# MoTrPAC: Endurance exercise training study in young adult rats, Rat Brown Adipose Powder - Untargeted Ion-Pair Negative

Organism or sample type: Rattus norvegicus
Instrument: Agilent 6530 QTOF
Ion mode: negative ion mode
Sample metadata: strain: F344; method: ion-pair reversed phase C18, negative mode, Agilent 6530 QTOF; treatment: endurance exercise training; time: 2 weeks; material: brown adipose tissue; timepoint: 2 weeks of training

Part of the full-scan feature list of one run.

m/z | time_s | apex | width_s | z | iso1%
464.247 | 81 | 1.3e4 | 4 | - | -
310.126 | 81 | 1.2e4 | 5 | - | -
353.097 | 82 | 2.1e4 | 4 | - | -
359.152 | 82 | 1.2e4 | 4 | 1 | 21
125.018 | 83 | 2.4e4 | 3 | - | -
255.111 | 84 | 2.7e4 | 5 | - | -
173.093 | 84 | 1.6e4 | 4 | - | -
242.079 | 85 | 2.3e4 | 7 | - | -
369.101 | 85 | 1.1e4 | 4 | - | -
116.072 | 86 | 3.9e4 | 8 | 1 | 8
140.012 | 86 | 3.9e4 | 7 | - | -
78.960 | 86 | 1.6e4 | 18 | - | -
173.010 | 86 | 1.2e4 | 12 | - | -
323.078 | 86 | 1.2e4 | 14 | 1 | 21
111.020 | 103 | 1.7e4 | 8 | 1 | 9
980.018 | 107 | 4.6e5 | 3 | 1 | 23
1037.932 | 107 | 1.1e5 | 3 | 1 | 31
982.992 | 107 | 4.6e4 | 3 | - | -
1051.946 | 107 | 1.8e4 | 3 | - | -
955.973 | 107 | 1.6e4 | 3 | - | -
319.076 | 108 | 2.1e4 | 7 | 1 | 10
148.044 | 109 | 2.8e4 | 8 | - | -
375.134 | 109 | 1.8e4 | 7 | 1 | 18
230.047 | 109 | 1.8e4 | 9 | 1 | 11
226.083 | 110 | 1.7e4 | 11 | 1 | 16
306.033 | 110 | 1.6e4 | 10 | 1 | 17
388.036 | 110 | 1.3e4 | 10 | 1 | 18
141.017 | 113 | 1.6e4 | 31 | - | -
217.004 | 119 | 3.1e4 | 21 | - | -
234.976 | 120 | 1.9e4 | 32 | - | -
398.982 | 121 | 1.1e4 | 19 | - | -
299.007 | 122 | 1.6e4 | 18 | 1 | 14
463.013 | 122 | 1.4e4 | 16 | - | -
381.010 | 124 | 1.7e4 | 18 | 1 | 18
374.993 | 124 | 1.1e4 | 18 | 1 | 16
180.067 | 132 | 4.4e4 | 8 | 1 | 14
409.129 | 132 | 1.1e4 | 9 | 1 | 22
283.164 | 133 | 2.5e4 | 7 | - | -
333.143 | 133 | 2.3e4 | 7 | 1 | 20
383.124 | 133 | 1.4e4 | 7 | 1 | 24
